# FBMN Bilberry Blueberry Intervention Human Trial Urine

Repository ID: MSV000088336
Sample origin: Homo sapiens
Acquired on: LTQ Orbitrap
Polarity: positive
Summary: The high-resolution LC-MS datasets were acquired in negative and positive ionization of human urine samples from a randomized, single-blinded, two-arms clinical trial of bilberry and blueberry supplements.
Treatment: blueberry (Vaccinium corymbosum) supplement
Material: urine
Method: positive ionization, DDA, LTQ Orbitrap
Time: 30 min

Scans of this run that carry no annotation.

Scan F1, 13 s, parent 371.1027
94.8778; 878 / 120.0788; 1143 /
168.1603; 652 / 194.7997; 652 /
241.8832; 553 / 262.7468; 1330 /
270.1750; 1221 / 281.7585; 699 /
282.8664; 649 / 283.6848; 2893 /
301.9611; 511 / 321.7691; 640 /
340.9009; 672 / 340.9510; 839 /
341.0124; 5053 / 341.1203; 862 /
343.1397; 619 / 343.1826; 1556 /
348.9460; 646 / 352.8850; 1463 /
355.0704; 9999

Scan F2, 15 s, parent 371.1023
94.8907; 910 / 105.1226; 482 /
109.0161; 464 / 120.0957; 1348 /
129.0548; 507 / 142.9238; 568 /
168.1466; 516 / 172.9393; 759 /
194.7662; 892 / 194.8471; 537 /
194.9138; 570 / 214.8790; 542 /
262.7475; 1261 / 270.2161; 1648 /
276.9461; 505 / 281.9969; 635 /
283.6850; 2544 / 321.7256; 904 /
340.7764; 657 / 340.8530; 889 /
340.9172; 779 / 340.9537; 2401 /
340.9937; 3527 / 343.1803; 1418 /
348.9417; 642 / 352.9327; 1329 /
355.0700; 9999

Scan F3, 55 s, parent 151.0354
51.9010; 345 / 66.0187; 303 /
69.9949; 315 / 70.0016; 474 /
70.0064; 762 / 70.0115; 585 /
70.0190; 723 / 70.0239; 917 /
70.0349; 486 / 70.0378; 621 /
70.0434; 760 / 70.0484; 660 /
70.0518; 810 / 70.0597; 865 /
70.0676; 402 / 70.0712; 252 /
70.0792; 582 / 70.0912; 319 /
70.0961; 881 / 70.9212; 481 /
92.0092; 249 / 94.8708; 511 /
110.0086; 9999 / 120.0703; 503 /
128.0193; 2165 / 142.8944; 382

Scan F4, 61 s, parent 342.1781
94.8613; 686 / 94.8671; 445 /
101.9344; 380 / 120.0532; 719 /
120.0581; 764 / 130.1692; 1250 /
168.1711; 562 / 190.8038; 493 /
190.8498; 553 / 190.8770; 503 /
190.9181; 1114 / 190.9955; 5034 /
191.0576; 912 / 191.0723; 813 /
191.1140; 714 / 191.1414; 551 /
191.1970; 450 / 194.8739; 431 /
211.1442; 5170 / 227.0632; 1809 /
229.1184; 9999 / 243.0284; 477 /
262.7650; 635 / 270.1294; 1234 /
283.6858; 2032 / 283.7820; 442 /
325.0678; 640 / 327.7962; 435

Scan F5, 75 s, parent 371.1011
94.8709; 822 / 120.0719; 1218 /
126.0897; 515 / 142.8947; 755 /
168.1627; 850 / 170.9696; 668 /
209.8280; 557 / 243.0907; 568 /
262.7529; 1091 / 270.1636; 1091 /
278.9783; 504 / 321.6960; 711 /
321.7231; 515 / 340.6508; 648 /
340.9695; 4440 / 341.0864; 650 /
343.1888; 1081 / 348.9093; 765 /
352.8598; 1251 / 355.0699; 9999

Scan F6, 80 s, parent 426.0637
120.0743; 1291 / 136.8542; 499 /
137.0302; 545 / 142.8984; 605 /
161.0531; 534 / 170.9731; 734 /
172.9056; 679 / 194.8040; 665 /
250.1889; 569 / 262.7456; 1012 /
270.1658; 1804 / 282.9611; 469 /
282.9791; 442 / 297.9253; 556 /
321.6994; 635 / 321.7910; 737 /
340.9177; 611 / 340.9767; 4284 /
341.0867; 732 / 343.1831; 1600 /
345.3379; 490 / 352.8714; 1512 /
364.0639; 4062 / 408.0530; 9999 /
409.2444; 1207 / 410.7864; 618

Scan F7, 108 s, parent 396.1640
120.0769; 476 / 130.1322; 179 /
142.9022; 260 / 151.0615; 7387 /
168.1629; 293 / 172.9101; 395 /
187.1298; 186 / 194.8028; 306 /
194.9832; 223 / 205.0226; 195 /
247.7744; 208 / 262.7493; 443 /
270.1715; 543 / 283.1041; 9999 /
340.8819; 258 / 340.9911; 1621 /
343.1843; 596 / 348.9957; 382 /
352.8798; 479 / 357.2408; 178 /
378.1382; 1047

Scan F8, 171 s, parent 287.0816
67.9749; 310 / 69.9972; 336 /
70.0101; 748 / 70.0138; 798 /
70.0231; 1099 / 70.0272; 1096 /
70.0308; 1462 / 70.0409; 1623 /
70.0486; 673 / 70.0540; 555 /
70.0603; 1037 / 70.0658; 845 /
70.0736; 456 / 70.0783; 733 /
70.0825; 609 / 70.0994; 1081 /
70.1033; 402 / 70.9214; 536 /
81.9706; 284 / 113.9662; 296 /
138.8379; 300 / 142.9787; 359 /
142.9937; 397 / 177.0675; 9999 /
194.7768; 451 / 216.8610; 315 /
254.9687; 331 / 262.7554; 476

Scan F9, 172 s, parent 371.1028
94.8784; 931 / 100.9855; 389 /
120.0801; 717 / 142.9050; 643 /
170.9724; 702 / 172.9145; 484 /
194.8301; 478 / 194.9934; 401 /
218.2769; 504 / 242.1331; 461 /
262.7621; 857 / 262.7852; 467 /
270.1818; 1020 / 283.8901; 404 /
296.0330; 582 / 321.6995; 675 /
321.8250; 619 / 321.9983; 476 /
340.9574; 3630 / 341.0742; 513 /
343.1994; 740 / 352.8882; 1149 /
355.0705; 9999

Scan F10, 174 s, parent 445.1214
120.0847; 1183 / 141.8413; 686 /
156.8452; 599 / 168.1669; 622 /
172.9227; 793 / 194.7849; 776 /
194.8004; 897 / 194.8278; 537 /
194.8965; 661 / 228.1544; 579 /
232.1901; 526 / 262.7603; 1164 /
270.1893; 1361 / 284.1658; 484 /
321.6906; 940 / 321.8189; 525 /
321.8928; 673 / 322.1465; 488 /
340.9161; 518 / 340.9724; 3911 /
341.0236; 1504 / 343.1980; 1451 /
348.9322; 710 / 352.8962; 1396 /
359.0316; 858 / 380.7256; 522 /
409.2775; 938 / 429.0890; 9999

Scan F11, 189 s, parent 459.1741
120.0858; 1242 / 142.9111; 763 /
156.8470; 629 / 157.8840; 522 /
170.9726; 615 / 172.9241; 756 /
177.1977; 503 / 194.0269; 1444 /
194.8441; 1019 / 194.8632; 563 /
194.9191; 833 / 194.9388; 550 /
197.0923; 3576 / 219.0286; 540 /
260.2907; 490 / 262.7692; 1278 /
270.1913; 1522 / 283.0758; 3047 /
298.1417; 1099 / 321.7218; 504 /
321.7605; 557 / 326.1355; 9999 /
340.8218; 726 / 340.9339; 4648 /
343.2075; 1285 / 352.9025; 1262 /
409.2813; 871 / 441.1659; 1429

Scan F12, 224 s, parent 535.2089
142.9969; 133 / 143.0144; 161 /
168.1709; 167 / 191.0898; 716 /
192.0958; 2973 / 193.1023; 1178 /
194.8009; 269 / 194.8797; 246 /
209.1218; 328 / 210.1287; 9999 /
262.7716; 194 / 270.2094; 133 /
278.0556; 134 / 278.8079; 159 /
283.6852; 619 / 321.8377; 137 /
332.3647; 131 / 340.9449; 291 /
340.9872; 922 / 341.0311; 195 /
341.0942; 253 / 343.2044; 332 /
352.9120; 124 / 401.9919; 157 /
467.1360; 557 / 467.2917; 147 /
475.1362; 134 / 493.0283; 123

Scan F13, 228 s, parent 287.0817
70.0145; 354 / 70.0265; 578 /
70.0318; 804 / 70.0393; 679 /
70.0429; 1085 / 70.0500; 1665 /
70.0573; 947 / 70.0633; 789 /
70.0674; 958 / 70.0724; 657 /
70.0792; 934 / 70.0820; 949 /
70.0872; 576 / 70.0911; 645 /
70.0979; 601 / 70.1001; 626 /
70.9213; 473 / 76.9129; 395 /
143.0182; 699 / 173.0519; 785 /
177.0674; 9999 / 194.8007; 690 /
194.8222; 539 / 194.9517; 324 /
241.0648; 459 / 243.2421; 329 /
262.7697; 588 / 262.8328; 411

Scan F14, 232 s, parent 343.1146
94.8780; 478 / 94.8848; 550 /
119.0409; 496 / 120.0870; 734 /
128.1576; 477 / 150.0549; 2705 /
172.9267; 513 / 191.0534; 506 /
194.7912; 737 / 194.7987; 727 /
194.9964; 600 / 208.8834; 456 /
232.1947; 496 / 247.0582; 571 /
262.7632; 1060 / 270.1975; 1003 /
279.1299; 600 / 281.7320; 514 /
321.7105; 918 / 321.8021; 721 /
326.0873; 9999 / 340.9294; 1625 /
340.9655; 3259 / 341.0666; 763

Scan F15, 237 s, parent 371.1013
94.8888; 809 / 120.0946; 1346 /
142.9223; 742 / 172.9342; 793 /
177.9501; 542 / 194.7887; 730 /
194.8025; 741 / 194.8251; 1225 /
194.8804; 1010 / 194.9023; 662 /
194.9590; 665 / 194.9831; 615 /
212.1337; 629 / 250.2222; 632 /
262.7780; 587 / 270.2106; 1655 /
282.0702; 644 / 309.0430; 1167 /
321.8307; 831 / 322.0499; 640 /
340.9524; 4890 / 343.1189; 571 /
343.2045; 857 / 343.2330; 679 /
348.9374; 809 / 352.9313; 1525 /
353.0314; 2225 / 355.0703; 9999

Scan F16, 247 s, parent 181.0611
51.9041; 263 / 68.9268; 210 /
70.0498; 297 / 70.0531; 241 /
70.0624; 332 / 70.0673; 861 /
70.0735; 413 / 70.0789; 520 /
70.0839; 837 / 70.0867; 457 /
70.0908; 559 / 70.0971; 645 /
70.9214; 424 / 94.8835; 316 /
120.0871; 420 / 125.0422; 448 /
135.0553; 1521 / 136.0584; 9999 /
142.9134; 367 / 164.0536; 3579 /
165.0548; 867 / 168.1689; 238 /
170.9999; 269 / 172.9249; 245

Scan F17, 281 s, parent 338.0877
94.8844; 437 / 109.0990; 411 /
118.8568; 367 / 119.1008; 507 /
120.0875; 776 / 142.9138; 517 /
162.0551; 9999 / 168.1644; 811 /
173.9560; 359 / 178.8009; 352 /
179.2228; 370 / 194.8131; 995 /
194.8370; 508 / 194.8915; 765 /
262.7579; 1150 / 268.8321; 354 /
270.1960; 1155 / 279.9244; 469 /
282.2967; 380 / 283.6852; 1793 /
321.8017; 626 / 321.9257; 662 /
322.0923; 367

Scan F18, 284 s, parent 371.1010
94.8840; 1362 / 120.0879; 1710 /
142.9141; 779 / 168.1629; 798 /
170.9816; 725 / 172.9263; 691 /
194.7962; 791 / 194.8140; 837 /
194.8338; 883 / 262.7520; 1104 /
270.1960; 1937 / 321.6606; 731 /
321.7793; 1153 / 321.9172; 682 /
321.9671; 939 / 327.0708; 2527 /
340.8594; 696 / 340.9695; 4826 /
341.0797; 842 / 343.1876; 1549 /
352.9091; 1653 / 355.0695; 9999

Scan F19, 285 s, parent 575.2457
172.9207; 440 / 194.7808; 482 /
194.8057; 506 / 194.8147; 545 /
194.8414; 412 / 194.8842; 487 /
194.9495; 380 / 262.7524; 772 /
270.1899; 961 / 280.3516; 351 /
282.0718; 419 / 315.0926; 398 /
321.7819; 441 / 322.0851; 376 /
340.8432; 358 / 340.8905; 477 /
340.9530; 2866 / 341.0140; 501 /
343.1867; 774 / 348.9254; 466 /
352.9017; 1067 / 391.1564; 9999 /
409.1686; 513 / 409.2820; 740 /
414.3629; 395 / 467.1096; 1551 /
474.9237; 726 / 571.6396; 1667

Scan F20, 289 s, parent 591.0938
172.9228; 410 / 194.7945; 403 /
194.8087; 381 / 194.8383; 607 /
194.8535; 510 / 194.8931; 537 /
194.9189; 377 / 248.7523; 365 /
262.7451; 608 / 270.1929; 946 /
310.0433; 555 / 321.7943; 386 /
340.0508; 930 / 340.9001; 548 /
340.9553; 2326 / 343.1791; 624 /
348.9231; 384 / 352.9045; 740 /
409.2852; 490 / 412.0357; 9999 /
437.0938; 557 / 467.1015; 1199 /
467.1682; 525 / 474.9220; 731 /
480.3452; 567 / 571.6464; 1529 /
573.1403; 1335 / 574.1171; 361

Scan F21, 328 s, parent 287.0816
68.0977; 186 / 68.0999; 226 /
70.0524; 575 / 70.0572; 523 /
70.0605; 227 / 70.0689; 997 /
70.0749; 876 / 70.0781; 804 /
70.0857; 536 / 70.0906; 757 /
70.0965; 487 / 70.9211; 467 /
71.8808; 218 / 94.8920; 508 /
120.0975; 366 / 168.1637; 317 /
169.9927; 274 / 172.9375; 290 /
177.0675; 9999 / 194.7832; 630 /
194.8191; 409 / 194.8994; 393 /
194.9774; 398 / 254.2352; 266 /
262.7528; 511 / 270.0735; 307 /
270.2208; 679 / 277.1995; 213

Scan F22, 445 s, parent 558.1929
182.0492; 1941 / 194.0496; 903 /
194.7714; 1211 / 194.8152; 1476 /
194.8549; 718 / 194.8922; 871 /
194.9182; 785 / 194.9738; 736 /
194.9909; 762 / 250.1121; 9999 /
262.7556; 1407 / 270.1909; 718 /
294.1245; 743 / 322.0311; 746 /
341.0176; 4328 / 341.0780; 692 /
341.1265; 1080 / 343.1895; 1551 /
348.9127; 875 / 352.8978; 864 /
352.9749; 690 / 382.1547; 6601 /
409.2713; 947 / 466.9835; 668 /
467.1175; 2170 / 467.1842; 660 /
474.9086; 1186 / 480.3175; 910

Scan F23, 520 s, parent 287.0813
70.0893; 634 / 70.0929; 825 /
70.1011; 619 / 94.8723; 515 /
120.0721; 760 / 138.9786; 285 /
142.8959; 286 / 156.8294; 308 /
170.9699; 258 / 177.0674; 9999 /
194.7691; 529 / 194.8034; 518 /
194.8332; 460 / 194.8675; 596 /
194.8900; 261 / 194.9176; 381 /
194.9461; 610 / 195.0224; 394 /
195.2354; 338 / 251.7746; 236 /
262.7553; 543 / 262.8694; 281 /
270.1618; 882 / 278.8823; 274

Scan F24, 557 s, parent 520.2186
142.9117; 650 / 148.0444; 395 /
194.8450; 1016 / 194.9164; 832 /
194.9413; 1050 / 194.9969; 648 /
195.0139; 396 / 195.0849; 435 /
262.7448; 691 / 270.1812; 487 /
270.2026; 532 / 283.0161; 450 /
305.0247; 461 / 321.9209; 587 /
322.2193; 630 / 327.1598; 9999 /
341.0328; 3125 / 341.1381; 429 /
343.1769; 1005 / 348.9256; 615 /
352.8414; 424 / 352.9092; 636 /
353.0188; 438 / 401.3541; 467 /
409.2858; 499 / 467.0996; 1695 /
474.9364; 879 / 480.4233; 552

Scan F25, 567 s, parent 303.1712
70.0909; 702 / 70.0953; 914 /
70.1001; 1647 / 70.1045; 696 /
70.9214; 690 / 94.8815; 799 /
120.0845; 1254 / 142.9131; 547 /
168.1592; 602 / 179.1698; 524 /
180.1020; 9999 / 194.7827; 696 /
194.8047; 859 / 194.8233; 1337 /
194.8636; 712 / 194.8862; 674 /
194.9180; 866 / 194.9393; 1228 /
194.9993; 900 / 195.0191; 1019 /
195.0706; 503 / 195.0970; 597 /
195.1743; 594 / 242.7229; 531 /
262.7482; 1154 / 270.1880; 1363 /
283.6849; 2080

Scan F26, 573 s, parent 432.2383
120.0963; 576 / 142.9249; 398 /
170.0308; 262 / 170.9623; 288 /
172.9379; 362 / 194.7868; 454 /
194.8061; 297 / 194.8361; 457 /
194.8539; 449 / 194.8654; 495 /
194.8847; 359 / 194.9126; 569 /
194.9850; 563 / 195.0538; 345 /
195.1429; 272 / 262.7559; 526 /
267.1237; 413 / 270.2155; 794 /
281.1030; 623 / 321.9083; 264 /
322.2253; 336 / 340.9285; 406 /
341.0322; 1980 / 343.1908; 577 /
352.9339; 571 / 369.1706; 765 /
387.1804; 9999 / 409.3210; 476

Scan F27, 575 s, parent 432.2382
120.1100; 673 / 172.9566; 582 /
194.8219; 734 / 194.8385; 993 /
194.8609; 592 / 194.8825; 965 /
194.9503; 594 / 194.9637; 702 /
194.9827; 709 / 195.0038; 539 /
195.0276; 609 / 195.1071; 467 /
195.1671; 487 / 257.8399; 453 /
262.7501; 959 / 270.2425; 1039 /
281.1019; 965 / 322.0786; 518 /
322.1300; 434 / 322.2670; 619 /
340.9619; 653 / 341.0133; 3449 /
341.1159; 594 / 343.1844; 1005 /
352.9653; 861 / 369.1676; 564 /
387.1805; 9999 / 409.3610; 876

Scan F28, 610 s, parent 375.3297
94.8738; 393 / 120.0747; 550 /
123.1163; 327 / 172.9083; 317 /
194.7883; 402 / 194.8104; 528 /
194.8265; 449 / 194.8465; 329 /
194.8613; 420 / 194.9216; 363 /
194.9759; 282 / 194.9963; 306 /
211.2057; 2141 / 253.8639; 219 /
262.7540; 444 / 270.1683; 711 /
281.2668; 224 / 283.6849; 1283 /
291.2443; 264 / 313.2373; 9999 /
321.9929; 403 / 322.0417; 309 /
341.0137; 235 / 341.0325; 311 /
341.0721; 1842 / 343.1879; 563 /
348.9083; 342 / 352.8728; 605

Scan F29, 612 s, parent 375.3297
94.8709; 318 / 120.0723; 386 /
168.1632; 302 / 170.9604; 318 /
194.7960; 405 / 194.8252; 626 /
194.8528; 351 / 194.8670; 412 /
194.9179; 683 / 194.9950; 644 /
195.0751; 413 / 195.1538; 274 /
211.2054; 2671 / 220.8804; 259 /
244.2896; 254 / 262.7578; 467 /
270.1580; 393 / 283.6848; 1108 /
307.3847; 262 / 313.2376; 9999 /
322.0992; 316 / 322.2312; 240 /
334.2819; 263 / 341.0610; 1965 /
343.1912; 668 / 348.8954; 376 /
352.8620; 477 / 353.1731; 275

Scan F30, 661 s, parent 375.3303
94.8730; 1416 / 96.9526; 483 /
111.0471; 530 / 120.0742; 1455 /
142.8983; 946 / 194.7864; 1033 /
194.8041; 717 / 194.8351; 687 /
194.8501; 849 / 194.8678; 1117 /
194.9040; 770 / 194.9387; 499 /
211.2061; 2646 / 262.7469; 1096 /
270.1649; 2099 / 283.9755; 579 /
313.2379; 9999 / 321.6844; 685 /
321.7787; 576 / 321.8186; 768 /
321.9914; 674 / 341.0724; 4604 /
341.1735; 997 / 343.1760; 1449 /
348.9265; 951 / 349.6576; 593 /
352.8686; 1638

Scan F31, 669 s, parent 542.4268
142.8930; 746 / 145.1258; 614 /
155.8403; 600 / 168.1618; 912 /
194.7859; 1209 / 194.8651; 1483 /
194.9471; 805 / 242.8810; 748 /
262.7518; 1504 / 262.7815; 531 /
270.1591; 2095 / 318.9094; 613 /
321.6889; 695 / 341.0244; 1355 /
341.0609; 5175 / 343.1869; 1435 /
352.8597; 1898 / 409.2303; 1133 /
456.6675; 691 / 467.1122; 2810 /
474.8706; 1335 / 480.2808; 1388 /
525.3999; 9999

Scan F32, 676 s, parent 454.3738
120.0818; 1249 / 142.9067; 604 /
148.1814; 436 / 168.1597; 736 /
172.9180; 593 / 191.1008; 424 /
192.8017; 438 / 194.7888; 892 /
194.8067; 956 / 194.8385; 763 /
194.8866; 905 / 255.2625; 496 /
262.7511; 1097 / 270.1833; 1242 /
321.8231; 689 / 321.8543; 517 /
322.0258; 759 / 326.6827; 505 /
341.0186; 835 / 341.0728; 3557 /
341.1266; 608 / 341.1778; 782 /
343.1840; 1313 / 352.8902; 1423 /
363.7942; 624 / 409.2697; 731 /
437.3476; 9999

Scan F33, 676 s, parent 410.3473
120.0814; 744 / 142.9059; 442 /
168.1005; 387 / 168.1591; 402 /
172.9223; 410 / 194.7716; 1033 /
194.8336; 453 / 194.8511; 909 /
194.8716; 454 / 194.9285; 811 /
262.7515; 744 / 262.8116; 428 /
265.9030; 511 / 270.1815; 989 /
283.6847; 1730 / 311.7406; 368 /
321.7770; 468 / 321.8583; 512 /
321.9889; 420 / 341.0266; 442 /
341.0808; 2861 / 343.1008; 405 /
343.1830; 937 / 348.9066; 453 /
352.8900; 926 / 383.9009; 502 /
393.3212; 9999 / 396.3751; 361

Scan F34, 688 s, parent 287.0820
70.0510; 1061 / 70.0549; 774 /
70.0590; 739 / 70.0678; 1894 /
70.0715; 1005 / 70.0772; 906 /
70.0808; 446 / 70.0849; 1339 /
70.0910; 1166 / 70.0984; 1031 /
94.8777; 363 / 120.0803; 704 /
142.9064; 687 / 168.1545; 432 /
172.9145; 463 / 177.0675; 9999 /
187.8976; 413 / 194.7681; 582 /
194.7888; 877 / 194.8479; 561 /
194.8648; 570 / 194.8840; 533 /
194.9277; 366 / 195.0074; 491 /
262.7399; 908 / 270.1812; 750 /
279.2744; 378 / 280.1470; 429
